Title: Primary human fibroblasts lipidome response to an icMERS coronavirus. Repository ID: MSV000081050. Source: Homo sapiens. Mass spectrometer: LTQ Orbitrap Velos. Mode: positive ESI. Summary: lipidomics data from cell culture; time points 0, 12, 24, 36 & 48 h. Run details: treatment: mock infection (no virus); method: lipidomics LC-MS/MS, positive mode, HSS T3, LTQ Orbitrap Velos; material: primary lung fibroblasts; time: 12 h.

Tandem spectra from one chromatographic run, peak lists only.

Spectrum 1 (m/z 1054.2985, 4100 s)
[355.0707:100%, 221.0849:92%, 149.0450:86%, 299.0623:80%, 281.0516:74%, 225.0433:70%, 341.0182:58%, 359.0289:55%, 285.0101:50%, 356.0709:47%, 239.0957:40%, 282.0523:27%, 415.0370:26%, 360.0297:25%, 300.0625:25%, 342.0199:20%, 400.9851:19%, 167.0554:17%]

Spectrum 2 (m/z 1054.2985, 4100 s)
[355.0709:100%, 221.0849:77%, 281.0517:71%, 299.0624:65%, 149.0453:59%, 359.0293:57%, 341.0184:50%, 225.0436:50%, 285.0103:36%, 415.0378:35%, 239.0956:31%, 344.9773:17%, 400.9854:16%, 429.0890:12%, 167.0558:12%, 266.9996:10%, 147.0660:8%, 207.0329:7%]

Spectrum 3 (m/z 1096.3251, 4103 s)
[1079.1954:100%, 1080.0541:61%, 1038.3802:36%, 520.5454:24%, 1050.0754:24%, 1037.1531:24%, 838.2925:20%, 1009.0873:19%, 844.1700:17%, 490.4249:15%, 1035.0662:14%, 1039.2325:14%, 978.9028:13%, 672.6488:13%, 976.9642:13%, 311.0611:12%, 491.5465:12%, 980.8969:12%]

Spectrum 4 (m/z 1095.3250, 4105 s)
[1078.0581:100%, 1079.0931:66%, 1033.9734:27%, 1037.0023:25%, 1035.9688:24%, 490.3978:16%, 964.8982:15%, 1074.2090:14%, 1020.1680:13%, 1080.1273:13%, 995.1163:11%, 1038.1198:11%, 1060.1193:10%, 657.7342:10%, 808.6973:10%, 821.6793:10%, 1008.4750:10%, 1050.2266:10%]

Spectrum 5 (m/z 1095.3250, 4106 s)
[1078.0791:100%, 1077.1091:99%, 490.4360:48%, 1035.9084:42%, 1034.4949:36%, 491.3749:25%, 492.4663:25%, 1059.4136:22%, 1008.1459:21%, 1035.1318:20%, 698.4301:17%, 823.7534:17%, 1038.0131:16%, 532.6674:16%, 954.2695:15%, 504.5106:14%, 995.2841:14%, 604.0817:13%]

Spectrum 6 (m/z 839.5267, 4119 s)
[184.0739:100%, 780.6188:67%, 779.6148:64%, 655.6215:62%, 656.6270:52%, 146.9821:15%, 654.6154:10%, 340.0052:7%, 342.0015:5%, 97.1012:4%, 774.5475:4%, 95.0853:4%]

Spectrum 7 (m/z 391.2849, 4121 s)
[148.9699:100%, 279.1423:97%, 113.0643:28%, 167.0039:23%, 261.0555:13%, 71.0258:12%, 373.3482:4%]

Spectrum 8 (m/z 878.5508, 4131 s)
[819.7578:100%, 737.8481:86%, 835.9257:64%, 860.8080:51%, 640.5132:35%, 695.8007:32%, 818.7130:31%, 184.1417:29%, 810.6876:27%, 840.3492:27%, 820.6672:26%, 604.7086:25%, 861.8959:22%, 839.1505:22%, 573.6003:22%, 639.5612:20%, 745.3608:18%, 849.1567:18%]

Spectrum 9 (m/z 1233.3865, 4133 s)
[1216.1450:100%, 1217.2903:98%, 831.2580:80%, 1190.3070:65%, 1174.2986:51%, 609.1547:50%, 1198.2247:48%, 1175.2295:45%, 356.1037:43%, 1173.5286:40%, 1154.6401:39%, 373.2009:37%, 1000.3070:37%, 1042.2251:35%, 429.3483:33%, 627.5261:32%, 1161.3092:31%, 357.1749:30%]

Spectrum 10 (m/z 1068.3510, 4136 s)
[221.0849:100%, 225.0435:91%, 149.0452:64%, 239.0954:45%, 299.0625:38%, 281.0516:37%, 222.0855:21%, 295.1032:15%, 226.0436:14%, 207.0330:13%, 300.0628:11%, 167.0558:11%, 282.0514:11%, 240.0963:10%, 355.0704:9%, 147.0658:8%, 150.0444:7%, 209.0120:5%]

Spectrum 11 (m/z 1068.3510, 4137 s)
[221.0849:100%, 225.0436:82%, 149.0452:49%, 239.0956:39%, 281.0517:37%, 299.0623:35%, 295.1037:17%, 207.0328:14%, 355.0708:12%, 167.0558:11%, 147.0659:7%, 209.0118:6%, 285.0104:5%, 369.1219:4%]

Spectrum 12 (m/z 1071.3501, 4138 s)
[221.0849:100%, 225.0437:79%, 149.0452:66%, 239.0954:38%, 222.0856:37%, 299.0621:33%, 281.0520:29%, 226.0433:26%, 223.0819:25%, 227.0396:20%, 282.0511:16%, 207.0328:16%, 167.0556:13%, 301.0581:12%, 295.1033:11%, 240.0959:10%, 300.0638:10%, 283.0495:10%]

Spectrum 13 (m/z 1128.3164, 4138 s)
[221.0849:100%, 355.0710:99%, 149.0453:83%, 225.0437:77%, 281.0518:74%, 299.0625:72%, 359.0294:72%, 341.0188:66%, 285.0102:50%, 356.0714:42%, 239.0956:41%, 342.0192:29%, 360.0295:28%, 415.0376:27%, 282.0517:25%, 300.0629:24%, 429.0903:21%, 400.9861:20%]

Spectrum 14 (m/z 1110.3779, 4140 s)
[1093.2134:100%, 1094.2605:57%, 1076.9534:39%, 1052.0963:36%, 839.9372:31%, 1051.3102:28%, 1004.9279:23%, 1054.0002:21%, 986.0951:20%, 1053.2338:18%, 1023.6255:17%, 1082.4127:17%, 1048.6364:16%, 1103.1339:16%, 955.2139:14%, 619.7206:14%, 1102.3562:14%, 1060.8884:13%]

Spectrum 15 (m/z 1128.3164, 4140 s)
[355.0709:100%, 221.0850:91%, 359.0293:75%, 281.0518:73%, 341.0186:72%, 299.0625:69%, 149.0453:69%, 225.0436:66%, 285.0104:49%, 239.0956:39%, 415.0377:30%, 400.9857:24%, 429.0896:20%, 344.9774:18%, 266.9997:16%, 207.0329:13%, 167.0559:11%, 147.0661:11%]

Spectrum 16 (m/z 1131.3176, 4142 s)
[149.0452:100%, 221.0848:90%, 225.0437:74%, 355.0708:71%, 281.0518:68%, 299.0624:62%, 359.0290:57%, 341.0185:56%, 356.0713:52%, 285.0102:49%, 357.0679:41%, 239.0959:37%, 342.0184:37%, 300.0628:32%, 360.0295:32%, 222.0849:31%, 282.0521:31%, 361.0264:28%]

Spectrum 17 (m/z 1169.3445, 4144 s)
[532.5989:100%, 1152.4373:79%, 1110.3488:72%, 547.4370:69%, 996.3419:58%, 1140.8412:52%, 1141.8141:39%, 563.3464:38%, 856.7772:36%, 914.4648:36%, 404.3113:33%, 776.8669:33%, 903.7531:33%, 1153.0826:31%, 685.8619:30%, 926.9622:28%, 1039.2430:28%, 786.1058:27%]

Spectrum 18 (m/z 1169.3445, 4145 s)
[1152.3958:100%, 1151.2650:94%, 1109.0568:38%, 1102.0537:32%, 1107.4139:31%, 1133.3448:28%, 1080.2802:23%, 1010.7816:22%, 979.2419:22%, 1078.9197:21%, 533.4014:20%, 981.1599:18%, 567.8599:17%, 866.0847:17%, 980.2314:16%, 1096.3177:15%, 1110.1503:15%, 857.1290:14%]

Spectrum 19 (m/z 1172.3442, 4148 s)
[919.7458:100%, 837.8541:90%, 1154.3750:78%, 622.7919:64%, 838.8942:41%, 561.6199:39%, 490.5856:38%, 920.7891:37%, 648.8091:36%, 1112.1796:29%, 568.2805:29%, 824.0051:28%, 1099.2010:28%, 547.5267:26%, 915.8922:25%, 1074.0183:24%, 801.1482:24%, 1084.1194:21%]

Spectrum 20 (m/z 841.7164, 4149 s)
[183.9773:100%, 823.7353:35%, 782.7090:12%, 781.8043:5%]

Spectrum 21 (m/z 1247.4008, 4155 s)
[1230.3362:100%, 356.2155:54%, 355.1152:44%, 837.8358:41%, 371.1915:39%, 612.5662:37%, 841.1319:36%, 641.7603:36%, 891.2993:35%, 594.6238:34%, 281.0738:33%, 325.1300:33%, 1188.2811:30%, 1202.3877:30%, 1187.6798:26%, 1231.3765:25%, 711.0480:25%, 578.6031:24%]

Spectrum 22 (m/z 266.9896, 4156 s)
[249.2224:100%, 123.0672:22%, 207.2081:21%, 169.1163:21%, 225.1390:19%, 250.1847:18%, 211.1945:16%, 221.2309:12%, 231.2664:10%, 209.1684:9%, 151.1723:9%, 179.1748:8%, 222.0319:6%, 155.1499:6%, 239.1931:5%, 185.1989:4%, 80.9965:4%]

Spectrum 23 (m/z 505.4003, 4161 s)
[487.4950:100%, 445.3466:16%, 488.4812:13%, 496.2785:8%, 497.1566:7%, 429.3480:6%, 151.0718:5%, 439.7288:5%, 463.4592:4%, 447.3317:4%, 469.5083:4%]

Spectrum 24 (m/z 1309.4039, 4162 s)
[1309.4153:100%, 1292.2902:53%, 684.4551:43%, 1291.4434:41%, 682.3727:30%, 831.3757:27%, 1054.3790:26%, 1293.1671:25%, 355.2530:25%, 927.8740:23%, 535.3083:23%, 371.4292:22%, 386.2645:22%, 1204.1816:21%, 1281.4846:20%, 706.3740:20%, 923.0999:18%, 1193.3491:18%]

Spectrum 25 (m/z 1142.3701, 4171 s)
[221.0848:100%, 225.0435:91%, 149.0452:51%, 299.0622:44%, 281.0515:44%, 239.0954:39%, 207.0329:15%, 295.1031:13%, 167.0557:12%, 355.0711:12%, 147.0659:9%, 209.0117:8%, 285.0106:6%, 359.0287:5%, 369.1219:5%]

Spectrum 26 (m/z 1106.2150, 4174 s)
[553.6124:100%, 552.6097:59%, 554.6155:46%, 296.3320:6%, 555.6174:5%, 297.3354:4%]

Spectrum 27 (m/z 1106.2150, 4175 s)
[553.6406:100%, 552.9341:89%, 554.4778:31%]

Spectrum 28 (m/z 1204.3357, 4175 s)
[429.1094:100%, 355.0648:77%, 430.1804:42%, 503.2237:35%, 281.0076:33%, 431.1736:32%, 341.0993:31%, 357.0455:29%, 504.2463:27%, 505.1430:24%, 356.0964:21%, 299.0378:17%, 282.0327:15%, 283.1019:13%, 343.0392:13%, 1186.3370:13%, 342.0909:13%, 1187.3888:11%]

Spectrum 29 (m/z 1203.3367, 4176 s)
[429.1124:100%, 430.1229:52%, 355.1500:46%, 281.0115:44%, 341.0211:33%, 503.1356:32%, 504.1370:26%, 356.1606:22%, 342.1155:15%, 325.0196:15%, 1186.3434:12%, 281.9750:11%, 651.8168:10%, 267.0816:9%, 650.7755:8%, 299.1032:8%, 326.9894:7%, 415.0986:6%]

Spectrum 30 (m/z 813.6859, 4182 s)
[183.9537:100%, 795.7716:26%, 753.6384:10%, 754.6326:7%]

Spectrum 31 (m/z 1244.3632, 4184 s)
[617.7292:100%, 693.9407:96%, 1227.2277:70%, 616.7539:69%, 838.6683:47%, 693.0281:44%, 618.7274:32%, 940.5275:30%, 1069.0562:29%, 567.5986:29%, 642.8038:28%, 1203.3055:27%, 1054.2388:27%, 999.9340:25%, 1169.2633:24%, 913.8873:23%, 318.2868:23%, 1227.9810:22%]

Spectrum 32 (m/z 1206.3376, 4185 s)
[429.2006:100%, 1188.2576:93%, 355.1627:71%, 1146.0441:61%, 430.3165:60%, 653.9078:46%, 1170.1752:38%, 357.1112:38%, 281.0901:38%, 359.1606:38%, 1170.8894:35%, 1189.1605:33%, 431.1763:31%, 341.0823:30%, 1119.4568:27%, 836.1290:26%, 954.8036:25%, 326.0884:23%]

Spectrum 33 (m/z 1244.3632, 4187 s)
[616.7344:100%, 617.6539:62%, 1226.7897:44%, 692.9133:29%, 1082.0991:21%, 642.7679:17%, 616.0199:17%, 1201.4697:15%, 532.6086:14%, 552.6911:14%, 884.6814:12%, 695.6874:12%, 1150.7070:11%, 903.9619:10%, 691.7455:10%, 635.6097:9%, 637.5504:9%, 994.2266:9%]

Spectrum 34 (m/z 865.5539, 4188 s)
[491.4998:100%, 473.5199:69%, 339.9707:15%, 805.6819:12%, 848.2949:11%, 806.6945:8%]

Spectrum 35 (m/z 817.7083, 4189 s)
[184.0157:100%, 799.7600:28%, 185.0264:23%, 186.0151:8%]

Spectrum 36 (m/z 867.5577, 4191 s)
[493.5700:100%, 491.5455:79%, 473.5546:72%, 475.5804:62%, 809.7401:58%, 492.5637:54%, 849.9733:44%, 807.6221:37%, 782.7806:36%, 808.6846:22%, 184.0356:19%, 850.6788:17%, 340.0414:16%, 610.8093:11%, 342.0923:10%, 553.7552:10%, 341.1057:9%, 584.6330:7%]

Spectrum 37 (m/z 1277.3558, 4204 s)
[355.1061:100%, 429.1135:88%, 503.0893:43%, 430.1646:41%, 431.1190:38%, 356.1038:38%, 341.0085:37%, 280.9997:37%, 357.0717:29%, 505.2271:19%, 504.2820:18%, 326.9826:16%, 342.1153:15%, 343.0857:14%, 324.9515:14%, 1261.3525:12%, 1260.2410:10%, 358.9905:10%]

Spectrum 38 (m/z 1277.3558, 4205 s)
[355.0828:100%, 429.0813:80%, 430.1869:46%, 503.1058:40%, 356.0936:36%, 341.0165:31%, 280.9856:31%, 504.1300:24%, 1260.3015:18%, 342.0935:12%, 282.1096:10%, 326.9730:10%, 415.1613:10%, 325.0658:10%, 359.0155:9%, 1259.0074:8%, 267.0005:8%, 1242.1708:8%]

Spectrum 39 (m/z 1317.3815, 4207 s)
[1300.2635:100%, 1301.3804:50%, 690.9177:43%, 1282.0015:36%, 911.7671:34%, 1247.6652:32%, 1304.1942:29%, 1302.8212:29%, 994.1154:24%, 1278.9264:23%, 1011.8047:23%, 816.0364:23%, 584.5114:21%, 1261.1967:20%, 1135.9766:20%, 1261.8181:20%, 712.9352:20%, 601.6517:19%]

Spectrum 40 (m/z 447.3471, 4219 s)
[289.0642:100%, 141.0259:76%, 307.1470:31%, 85.0436:23%, 99.0456:19%, 148.9053:6%]

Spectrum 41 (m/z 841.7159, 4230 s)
[183.9688:100%, 823.8008:34%, 782.6720:12%, 781.7430:8%]

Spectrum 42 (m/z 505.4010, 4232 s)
[487.5452:100%, 496.9736:23%, 488.5125:20%, 486.7877:15%, 447.2992:14%, 416.9234:12%, 489.3561:9%, 445.3850:8%, 469.4558:7%, 137.0302:7%, 375.3314:7%, 448.5418:7%, 283.1028:6%, 440.3955:6%, 223.1272:5%, 337.4090:5%, 301.1561:5%, 209.1304:5%]

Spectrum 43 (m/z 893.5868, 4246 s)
[519.6160:100%, 501.5995:83%, 340.0248:16%, 875.9475:12%, 876.7630:6%, 518.7514:6%, 833.9877:5%, 636.7128:4%, 875.0688:4%, 637.6410:4%]

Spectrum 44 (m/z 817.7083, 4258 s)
[183.9729:100%, 799.8165:26%, 184.9660:22%, 185.9812:7%]

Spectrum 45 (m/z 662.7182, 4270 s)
[607.4304:100%, 645.7380:30%, 551.3975:22%, 644.7090:21%]

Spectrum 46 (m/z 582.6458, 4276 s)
[582.6475:100%, 563.6343:53%, 325.3671:47%, 297.3358:43%, 296.3326:36%, 324.3641:31%, 353.3988:31%, 269.3046:26%, 268.3011:25%, 564.6385:19%, 352.3956:18%, 326.3705:8%, 298.3391:6%, 354.4018:6%, 329.3619:5%, 301.3305:5%, 300.3272:4%, 328.3586:4%]

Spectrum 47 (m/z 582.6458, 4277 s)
[563.9538:100%, 325.6362:9%, 353.6305:7%, 324.6357:7%, 297.6009:7%, 296.6082:6%, 352.6445:4%]

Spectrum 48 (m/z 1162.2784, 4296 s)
[581.6434:100%, 582.6462:51%, 580.6401:49%, 296.3317:8%, 324.3633:8%, 563.6329:8%, 325.3663:7%, 297.3352:6%, 564.6368:4%, 268.3005:4%]

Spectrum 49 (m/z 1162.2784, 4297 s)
[581.7968:100%, 580.8425:54%, 582.7344:49%]

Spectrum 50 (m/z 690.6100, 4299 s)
[340.3922:100%, 312.3493:79%, 673.7410:38%, 370.4523:37%, 672.7997:20%, 369.3955:13%, 368.4208:9%, 671.7620:6%]

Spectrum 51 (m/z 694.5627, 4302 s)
[325.2471:100%, 326.2426:32%, 677.7870:11%, 676.8721:5%]

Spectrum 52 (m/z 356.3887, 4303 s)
[311.3597:100%, 321.3661:57%, 201.0300:52%, 297.2725:47%, 267.0023:44%, 171.1309:37%, 341.1822:34%, 286.3578:32%, 148.0853:32%, 287.0029:30%, 303.3390:29%, 259.2415:28%, 327.1827:27%, 288.1680:26%, 340.1835:26%, 196.0941:26%, 289.7965:24%, 314.1819:21%]

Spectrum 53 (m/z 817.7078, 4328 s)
[183.9838:100%, 799.8123:33%, 185.0210:21%, 186.0058:6%, 581.8271:4%]

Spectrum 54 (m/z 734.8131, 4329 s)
[717.8364:100%, 716.8313:19%, 184.0456:13%]

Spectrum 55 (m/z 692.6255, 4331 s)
[184.0733:100%, 356.3907:52%, 300.3270:35%, 304.7535:31%, 111.1170:30%, 384.4321:30%, 620.2184:29%, 400.9425:27%, 191.9959:26%, 148.1213:26%, 557.1513:26%, 164.0365:24%]

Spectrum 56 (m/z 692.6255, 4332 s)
[675.8282:100%, 370.4007:60%, 371.3996:41%, 369.3279:36%, 674.9868:31%, 674.1538:7%, 325.2643:4%]

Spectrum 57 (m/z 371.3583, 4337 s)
[244.1938:100%, 260.2373:64%, 259.2048:61%, 245.2302:55%, 258.2317:55%, 274.2584:53%, 234.2007:51%, 288.2712:49%, 289.2529:46%, 162.0881:45%, 190.1371:45%, 216.1395:44%, 204.1458:44%, 161.0994:38%, 148.0732:38%, 135.0402:37%, 261.2946:36%, 230.2126:36%]

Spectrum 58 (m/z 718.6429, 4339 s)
[340.3578:100%, 184.0737:25%]

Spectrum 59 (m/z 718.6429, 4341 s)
[340.4213:100%, 370.4315:81%, 371.4223:46%, 369.4144:42%, 701.7605:19%, 577.6372:12%, 700.9135:5%]

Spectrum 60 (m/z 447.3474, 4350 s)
[289.1142:100%, 141.0540:80%, 307.1855:35%, 85.0537:21%, 99.0555:17%, 149.0715:6%, 429.4896:4%]

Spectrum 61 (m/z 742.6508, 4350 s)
[611.6819:100%, 184.0738:70%, 610.6776:53%, 742.6457:32%, 132.1217:25%, 592.7057:25%, 430.9160:23%, 200.2073:23%, 410.7141:22%, 145.9660:22%, 109.0987:20%]

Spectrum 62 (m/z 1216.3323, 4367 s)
[608.6712:100%, 352.3939:14%, 296.3322:14%, 590.6595:9%]

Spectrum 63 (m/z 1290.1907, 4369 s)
[1272.4576:100%, 1273.3387:46%, 487.2267:22%, 701.6807:18%, 1271.4425:17%, 908.9605:17%, 686.6402:15%, 544.3907:15%, 1003.1941:14%, 652.8589:12%, 1056.4055:12%, 725.2711:11%, 678.5956:11%, 1218.6886:11%, 1263.0085:11%, 547.0710:11%, 1214.2722:11%, 1202.3230:11%]

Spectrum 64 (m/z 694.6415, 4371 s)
[370.3712:100%, 371.3923:66%, 369.3586:47%, 677.6467:29%, 676.6008:14%, 327.3611:8%, 282.3368:7%]

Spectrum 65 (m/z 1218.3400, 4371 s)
[609.6749:100%, 610.6780:66%, 608.6724:45%, 611.6816:11%]

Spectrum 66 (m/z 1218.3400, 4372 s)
[609.8167:100%, 608.9371:50%, 610.7001:40%]

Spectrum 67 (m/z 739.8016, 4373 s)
[608.6713:100%, 609.6746:16%, 132.1386:12%]

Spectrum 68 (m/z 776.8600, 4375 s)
[759.8939:100%, 759.0099:26%, 392.3370:6%, 370.3909:4%]

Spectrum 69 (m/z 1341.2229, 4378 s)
[1324.2981:100%, 1323.5212:89%, 734.2291:71%, 1322.6316:71%, 1221.5256:59%, 1249.4507:56%, 1170.5320:51%, 1296.8323:49%, 885.2574:46%, 1281.2744:46%, 569.7996:43%, 1087.5143:41%, 1167.2826:39%, 965.1996:38%, 778.6630:37%, 1002.9581:34%, 1123.2090:31%, 1226.4382:30%]

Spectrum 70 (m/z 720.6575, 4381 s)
[370.4030:100%, 371.3981:55%, 369.3841:50%, 703.7766:35%, 184.0419:14%, 702.8778:10%, 353.2970:5%, 590.7843:5%]

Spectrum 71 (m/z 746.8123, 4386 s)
[183.9717:100%, 729.7811:91%, 605.6620:91%, 728.8357:52%, 371.3335:47%, 369.3548:16%, 711.9361:13%, 378.2249:7%, 686.7247:6%, 368.4103:6%, 604.7845:6%, 377.1298:6%, 688.6783:4%, 603.3576:4%]

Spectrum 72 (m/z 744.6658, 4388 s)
[184.0736:100%, 603.5348:24%, 375.1467:16%, 476.5119:9%, 109.1007:6%, 273.9111:6%, 376.1514:5%, 688.3834:5%, 123.9301:5%, 638.8279:5%, 234.0941:4%, 124.1096:4%, 165.8576:4%, 322.8817:4%, 403.1306:4%]

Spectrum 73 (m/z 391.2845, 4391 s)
[148.9674:100%, 279.1519:94%, 113.0389:29%, 166.9750:19%, 261.0442:13%, 71.0786:12%, 373.4120:4%]

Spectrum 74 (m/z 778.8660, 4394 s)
[761.9142:100%, 654.7393:58%, 655.7271:28%, 760.9478:28%, 743.7260:13%, 392.4376:7%, 507.5718:5%]
